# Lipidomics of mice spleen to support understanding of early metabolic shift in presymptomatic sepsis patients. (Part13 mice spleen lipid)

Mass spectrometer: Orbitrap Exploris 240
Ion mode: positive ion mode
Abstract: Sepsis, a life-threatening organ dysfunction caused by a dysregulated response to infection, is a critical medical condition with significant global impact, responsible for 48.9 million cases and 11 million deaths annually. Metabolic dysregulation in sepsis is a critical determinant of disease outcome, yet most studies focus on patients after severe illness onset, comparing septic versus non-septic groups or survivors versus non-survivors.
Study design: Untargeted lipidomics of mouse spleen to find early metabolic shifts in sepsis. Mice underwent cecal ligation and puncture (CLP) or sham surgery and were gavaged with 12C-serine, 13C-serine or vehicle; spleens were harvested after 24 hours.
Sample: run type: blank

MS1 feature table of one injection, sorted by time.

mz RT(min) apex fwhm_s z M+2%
796.702 15.07 8.7e4 8 - -
571.430 15.07 7.6e4 9 - -
981.595 15.07 7.4e4 3 - -
578.437 15.07 6.8e4 11 - -
559.424 15.07 6.4e4 8 - -
656.495 15.07 5.9e4 6 - -
357.927 15.07 5.5e4 3 - -
745.456 15.07 4.7e4 23 - -
617.466 15.08 9.9e4 24 - -
746.258 15.08 7.8e4 13 - -
453.343 15.08 7.3e4 32 - -
926.270 15.08 7.2e4 10 - -
587.868 15.08 7.1e4 7 - -
672.241 15.08 6.9e4 81 - -
565.855 15.08 6.7e4 8 - -
686.505 15.08 6.3e4 59 - -
659.514 15.08 5.7e4 7 - -
294.939 15.08 5.2e4 6 - -
1336.413 15.09 1.7e5 5 1 -
868.646 15.09 8.9e4 17 - -
652.661 15.09 7.9e4 7 - -
573.359 15.09 7.9e4 30 - -
734.530 15.09 7.3e4 6 - -
688.520 15.09 7.1e4 37 - -
726.662 15.09 6.4e4 10 - -
541.450 15.09 6.3e4 5 - -
609.882 15.09 5.5e4 4 - -
682.180 15.11 1.3e5 7 - -
996.604 15.11 7.7e4 55 - -
380.337 15.11 7.5e4 154 - -
733.548 15.11 7.4e4 6 - -
480.157 15.11 6.4e4 6 - -
953.581 15.11 5.3e4 13 - -
281.051 15.11 5.1e4 5 - -
335.125 15.11 5.0e4 6 - -
920.312 15.12 1.8e5 4 1 82
696.686 15.12 9.6e4 15 - -
631.393 15.12 7.7e4 75 2 -
638.691 15.12 5.3e4 6 - -
535.335 15.13 8.4e4 30 - -
1043.272 15.13 7.9e4 11 2 -
817.276 15.13 7.1e4 9 - -
848.624 15.13 5.4e4 6 - -
480.426 15.13 5.2e4 16 - -
772.566 15.14 9.5e4 8 - -
513.419 15.14 7.4e4 96 - -
865.528 15.14 6.1e4 23 - -
835.223 15.14 5.5e4 54 - -
251.185 15.14 5.5e4 3 - -
799.587 15.14 5.3e4 6 - -
584.358 15.14 5.3e4 18 - -
724.536 15.15 1.0e5 12 - -
780.574 15.15 8.9e4 7 - -
743.547 15.15 7.5e4 7 - -
741.552 15.15 7.5e4 6 - -
819.279 15.15 7.2e4 7 - -
624.236 15.15 6.0e4 77 - -
964.584 15.15 5.2e4 9 - -
201.008 15.15 5.1e4 16 - -
868.646 15.16 7.8e4 3 - -
933.694 15.16 7.7e4 5 - -
686.203 15.16 6.1e4 18 - -
665.461 15.16 6.0e4 14 - -
587.868 15.16 5.6e4 3 - -
869.648 15.17 8.1e4 3 - -
1014.252 15.17 7.8e4 45 - -
224.956 15.17 6.4e4 55 - -
500.320 15.17 5.9e4 13 - -
895.334 15.17 5.3e4 9 - -
1095.324 15.18 1.5e5 4 - -
700.519 15.18 7.1e4 4 - -
914.677 15.18 6.9e4 10 - -
834.226 15.18 6.4e4 22 - -
687.507 15.18 6.2e4 16 - -
584.438 15.18 6.1e4 35 - -
782.242 15.18 5.9e4 5 3 -
529.414 15.19 7.1e4 34 - -
691.506 15.19 7.0e4 5 - -
305.303 15.19 6.9e4 62 - -
413.266 15.19 6.1e4 46 - -
624.138 15.19 5.7e4 16 - -
521.829 15.19 5.6e4 5 - -
788.578 15.19 5.6e4 9 - -
762.180 15.19 5.5e4 5 - -
214.918 15.19 4.9e4 11 - -
1101.316 15.21 9.9e4 8 - -
601.374 15.21 5.9e4 9 - -
820.275 15.21 5.6e4 5 - -
716.521 15.22 8.2e4 16 - -
312.363 15.22 7.1e4 79 - -
327.008 15.22 6.4e4 73 - -
568.348 15.22 5.1e4 29 - -
936.822 15.23 1.5e5 11 1 -
818.597 15.23 1.2e5 4 - -
681.845 15.23 9.4e4 11 - -
836.958 15.23 7.7e4 15 3 -
674.504 15.23 7.1e4 18 - -
851.252 15.23 6.3e4 56 - -
631.194 15.23 5.3e4 4 - -
701.193 15.24 9.5e4 60 - -
795.583 15.24 6.7e4 7 - -
585.443 15.24 6.6e4 5 - -
927.687 15.24 6.4e4 15 - -
643.151 15.24 6.3e4 11 - -
453.344 15.24 5.8e4 15 - -
840.624 15.24 5.3e4 5 - -
879.646 15.24 5.2e4 5 - -
579.362 15.24 5.0e4 6 - -
778.582 15.25 1.2e5 8 1 -
977.725 15.25 8.9e4 10 - -
992.885 15.25 8.6e4 5 1 -
746.560 15.25 8.1e4 48 - -
557.348 15.25 7.3e4 32 - -
908.792 15.25 6.4e4 9 1 -
656.495 15.25 6.3e4 15 - -
733.550 15.25 6.0e4 4 - -
628.464 15.25 5.5e4 53 - -
735.539 15.25 4.9e4 9 - -
941.778 15.26 1.1e5 7 1 -
469.295 15.26 8.5e4 7 - -
815.597 15.26 6.0e4 9 - -
760.548 15.26 5.7e4 7 - -
595.372 15.26 4.8e4 5 - -
643.820 15.27 6.2e4 7 - -
964.854 15.27 6.1e4 12 - -
732.447 15.27 5.4e4 19 - -
779.237 15.28 8.9e4 11 3 -
803.590 15.28 7.1e4 8 - -
913.747 15.28 6.4e4 9 - -
587.868 15.28 5.8e4 28 - -
391.342 15.28 5.4e4 9 - -
357.147 15.28 5.2e4 5 - -
241.204 15.29 5.5e4 15 - -
1411.430 15.30 1.6e5 5 1 92
1410.430 15.30 1.0e5 5 - -
972.773 15.30 8.8e4 11 1 -
499.816 15.30 5.9e4 11 - -
666.682 15.30 5.7e4 14 - -
830.420 15.32 1.9e5 4 - -
814.447 15.32 5.9e4 3 - -
993.701 15.32 5.7e4 4 - -
551.345 15.33 5.5e4 12 - -
768.708 15.34 1.6e5 12 1 -
754.694 15.34 7.5e4 6 - -
710.702 15.34 7.4e4 5 - -
832.240 15.34 7.3e4 81 - -
985.730 15.34 5.3e4 7 - -
672.491 15.34 5.0e4 18 - -
855.970 15.34 4.8e4 7 - -
733.575 15.35 7.7e4 5 - -
779.247 15.35 6.3e4 7 - -
609.881 15.35 5.6e4 11 - -
741.680 15.35 5.3e4 3 - -
717.600 15.36 1.8e5 10 1 -
740.713 15.36 8.0e4 11 - -
469.296 15.36 5.9e4 30 - -
519.139 15.37 5.3e4 38 - -
578.437 15.37 5.2e4 15 - -
875.987 15.37 5.0e4 5 - -
797.929 15.37 4.8e4 7 - -
579.362 15.37 4.8e4 5 - -
743.544 15.38 8.2e4 9 - -
792.573 15.38 6.0e4 7 - -
601.375 15.38 5.3e4 12 - -
995.331 15.39 1.5e5 6 1 56
994.330 15.39 1.3e5 7 - -
835.616 15.39 5.7e4 8 - -
691.505 15.39 5.3e4 6 - -
956.710 15.39 5.2e4 8 - -
842.707 15.40 7.3e4 13 - -
1042.769 15.40 6.2e4 7 - -
565.855 15.41 5.3e4 40 - -
1013.750 15.43 7.4e4 36 - -
817.276 15.43 6.2e4 11 - -
1169.342 15.44 2.1e5 3 - -
876.531 15.44 7.9e4 81 - -
1156.336 15.44 6.3e4 3 1 -
1159.351 15.44 5.7e4 5 - -
806.593 15.45 6.9e4 15 - -
617.549 15.45 5.4e4 4 - -
604.790 15.45 5.4e4 9 - -
821.604 15.46 6.0e4 8 - -
201.008 15.46 5.4e4 36 - -
847.665 15.46 5.3e4 9 - -
914.677 15.46 5.2e4 11 - -
933.694 15.48 6.8e4 6 - -
864.637 15.48 6.2e4 15 - -
661.495 15.48 6.2e4 38 - -
1484.450 15.48 5.8e4 3 - -
843.710 15.48 5.8e4 8 - -
1485.449 15.49 8.9e4 4 1 88
779.578 15.49 5.8e4 11 - -
788.680 15.49 5.0e4 14 - -
559.425 15.50 5.1e4 14 - -
680.693 15.51 8.0e4 10 1 -
631.194 15.52 5.7e4 13 - -
906.259 15.54 5.4e4 9 - -
834.227 15.54 5.4e4 17 - -
480.426 15.54 5.1e4 22 - -
724.718 15.55 1.1e5 9 1 -
788.578 15.55 6.7e4 11 - -
820.601 15.55 6.0e4 18 - -
686.202 15.55 5.4e4 9 - -
927.688 15.55 4.9e4 5 - -
914.348 15.56 5.2e4 12 - -
726.661 15.56 5.1e4 12 - -
746.700 15.56 4.9e4 8 - -
1041.634 15.56 4.8e4 9 - -
875.650 15.57 6.1e4 8 - -
856.723 15.57 5.9e4 11 - -
836.621 15.57 5.5e4 9 - -
772.569 15.57 5.4e4 7 - -
579.362 15.58 4.9e4 11 - -
916.265 15.59 9.6e4 3 2 -
898.665 15.59 5.4e4 11 - -
840.625 15.59 5.1e4 19 - -
281.052 15.60 6.0e4 45 - -
364.342 15.60 4.8e4 9 - -
753.558 15.61 9.3e4 3 - -
733.545 15.61 6.7e4 10 - -
607.458 15.61 6.6e4 42 - -
834.616 15.61 6.2e4 11 - -
862.622 15.61 5.0e4 9 - -
837.292 15.61 4.8e4 8 - -
934.880 15.64 2.0e5 7 1 -
762.562 15.64 5.4e4 9 - -
1068.349 15.65 1.3e5 5 1 100
615.455 15.65 8.6e4 46 - -
491.309 15.65 6.8e4 50 - -
888.649 15.66 5.5e4 7 - -
894.664 15.66 5.4e4 5 - -
674.504 15.66 4.9e4 20 - -
653.408 15.66 4.8e4 13 - -
529.332 15.66 4.8e4 4 - -
1243.361 15.67 2.0e5 4 - -
869.648 15.67 7.6e4 19 - -
1230.355 15.67 6.5e4 3 - -
673.494 15.67 5.8e4 5 - -
835.615 15.67 5.7e4 7 - -
601.374 15.67 5.5e4 11 - -
357.147 15.67 5.4e4 8 - -
740.882 15.67 5.4e4 9 - -
549.507 15.67 5.1e4 30 - -
797.929 15.67 5.1e4 21 - -
226.180 15.67 4.8e4 34 - -
569.434 15.68 6.3e4 35 - -
776.573 15.68 6.1e4 35 - -
573.359 15.68 6.0e4 36 - -
876.640 15.68 5.8e4 11 - -
604.456 15.68 5.8e4 17 - -
796.582 15.68 5.4e4 11 - -
912.785 15.68 5.1e4 5 - -
609.881 15.69 5.0e4 17 - -
774.564 15.70 1.0e5 17 - -
738.734 15.71 6.3e4 9 1 -
775.691 15.71 5.2e4 19 - -
694.708 15.72 5.5e4 10 - -
593.442 15.72 5.5e4 9 - -
796.741 15.73 1.5e5 11 1 -
745.628 15.73 1.4e5 9 1 -
782.724 15.73 7.8e4 15 - -
914.348 15.73 7.0e4 7 - -
521.829 15.73 5.9e4 40 - -
1130.333 15.73 5.6e4 11 - -
952.773 15.75 1.1e5 3 2 -
761.606 15.75 8.4e4 5 - -
624.138 15.75 5.6e4 12 - -
705.519 15.75 5.0e4 9 - -
549.918 15.75 5.0e4 10 - -
796.085 15.75 5.0e4 5 - -
875.650 15.75 4.9e4 7 - -
733.547 15.77 5.3e4 7 - -
746.259 15.77 5.0e4 34 - -
754.554 15.78 4.8e4 5 - -
291.253 15.78 4.8e4 8 - -
871.739 15.79 1.2e5 9 - -
766.692 15.79 6.7e4 9 - -
866.780 15.80 8.4e4 9 - -
867.783 15.80 7.4e4 7 - -
819.278 15.80 5.3e4 9 - -
686.203 15.80 4.8e4 15 - -
870.739 15.82 8.8e4 19 - -
836.620 15.82 6.8e4 14 - -
568.348 15.83 5.7e4 10 - -
922.843 15.83 5.3e4 5 - -
780.571 15.83 4.8e4 5 - -
1142.367 15.85 1.0e5 3 1 100
792.707 15.85 8.9e4 10 1 -
782.582 15.85 6.5e4 25 - -
815.597 15.85 5.8e4 5 - -
848.627 15.85 5.5e4 6 - -
796.583 15.85 5.2e4 4 - -
1101.315 15.85 5.1e4 5 - -
797.662 15.85 5.1e4 5 - -
587.869 15.85 4.8e4 7 - -
743.546 15.86 7.3e4 8 - -
875.697 15.86 6.6e4 16 - -
919.927 15.86 6.4e4 5 - -
447.118 15.86 5.8e4 46 - -
1317.380 15.87 1.7e5 3 - -
710.520 15.87 6.4e4 5 - -
305.303 15.87 5.3e4 36 - -
584.438 15.87 4.9e4 5 - -
708.723 15.88 1.1e5 11 - -
571.429 15.88 6.7e4 46 - -
865.530 15.88 6.1e4 7 - -
639.659 15.88 5.8e4 9 - -
990.284 15.89 1.5e5 3 2 -
839.623 15.89 1.3e5 17 - -
992.284 15.89 8.8e4 3 - -
477.302 15.89 7.6e4 28 - -
557.348 15.89 6.8e4 16 - -
730.704 15.89 6.8e4 7 - -
672.491 15.89 6.5e4 13 - -
817.276 15.89 6.2e4 21 - -
732.446 15.89 5.1e4 14 - -
801.585 15.90 1.2e5 6 - -
779.579 15.90 8.4e4 7 - -
1072.298 15.90 8.0e4 16 - -
797.928 15.90 7.2e4 24 - -
754.692 15.91 1.8e5 10 1 -
752.749 15.91 1.4e5 8 - -
780.708 15.91 9.1e4 11 - -
927.686 15.91 8.8e4 10 - -
377.326 15.91 7.6e4 45 - -
774.732 15.91 6.6e4 9 3 -
1042.769 15.91 6.6e4 27 2 -
837.291 15.91 6.3e4 8 - -
726.532 15.91 6.2e4 6 - -
727.643 15.92 1.3e5 9 - -
751.556 15.92 1.0e5 12 - -
749.550 15.92 1.0e5 12 - -
910.663 15.92 9.3e4 20 - -
830.611 15.92 8.7e4 7 - -
786.578 15.92 8.4e4 12 - -
701.860 15.92 7.3e4 46 - -
371.163 15.92 6.3e4 52 - -
818.723 15.92 6.3e4 9 - -
280.890 15.92 6.2e4 46 - -
418.880 15.92 6.0e4 27 - -
732.617 15.92 5.7e4 10 - -
711.397 15.92 5.6e4 7 - -
1008.732 15.92 5.6e4 5 - -
760.550 15.92 5.3e4 7 - -
601.471 15.92 5.2e4 9 - -
811.758 15.92 5.2e4 7 - -
736.500 15.92 5.2e4 5 - -
726.643 15.93 1.6e5 9 - -
784.722 15.93 1.1e5 10 1 -
896.770 15.93 1.1e5 5 1 -
355.070 15.93 1.1e5 8 - -
771.708 15.93 1.1e5 8 - -
914.347 15.93 1.0e5 8 - -
956.210 15.93 8.8e4 28 - -
1013.749 15.93 7.8e4 13 - -
242.925 15.93 7.3e4 66 - -
884.755 15.93 6.9e4 10 - -
497.424 15.93 6.4e4 78 - -
294.939 15.93 6.3e4 51 - -
617.385 15.93 5.8e4 6 - -
652.412 15.93 5.4e4 14 - -
653.408 15.93 4.9e4 9 - -
227.449 15.93 4.9e4 5 - -
1388.177 15.94 1.7e5 7 1 47
203.086 15.94 1.6e5 13 - -
578.437 15.94 8.6e4 5 - -
450.415 15.94 8.5e4 28 - -
820.601 15.94 7.9e4 6 - -
753.753 15.94 7.9e4 8 - -
714.642 15.94 7.1e4 4 - -
609.881 15.94 6.7e4 7 - -
414.868 15.94 6.4e4 39 - -
568.348 15.94 5.5e4 5 - -
818.595 15.96 1.1e5 12 - -
791.588 15.96 1.0e5 15 - -
962.912 15.96 8.9e4 4 - -
909.555 15.96 6.8e4 12 - -
510.400 15.96 6.2e4 59 - -
847.619 15.97 1.0e5 11 - -
743.544 15.97 7.1e4 5 - -
587.868 15.97 6.2e4 7 - -
1062.782 15.97 5.6e4 6 - -
319.284 15.97 5.3e4 5 - -
685.607 15.98 1.3e5 9 - -
745.548 15.98 1.3e5 18 - -
753.560 15.98 1.0e5 36 - -
527.435 15.98 1.0e5 168 - -
730.534 15.98 9.1e4 13 - -
595.372 15.98 6.6e4 10 - -
924.270 15.98 6.1e4 19 - -
333.300 15.98 6.0e4 22 - -
820.276 15.98 5.3e4 3 - -
981.597 15.98 4.9e4 5 - -
688.520 15.99 7.9e4 20 - -
631.393 15.99 7.8e4 18 - -
612.163 15.99 7.7e4 128 - -
309.227 15.99 7.1e4 48 - -
584.359 15.99 6.5e4 13 - -
321.264 15.99 6.1e4 64 - -
363.311 15.99 5.8e4 26 - -
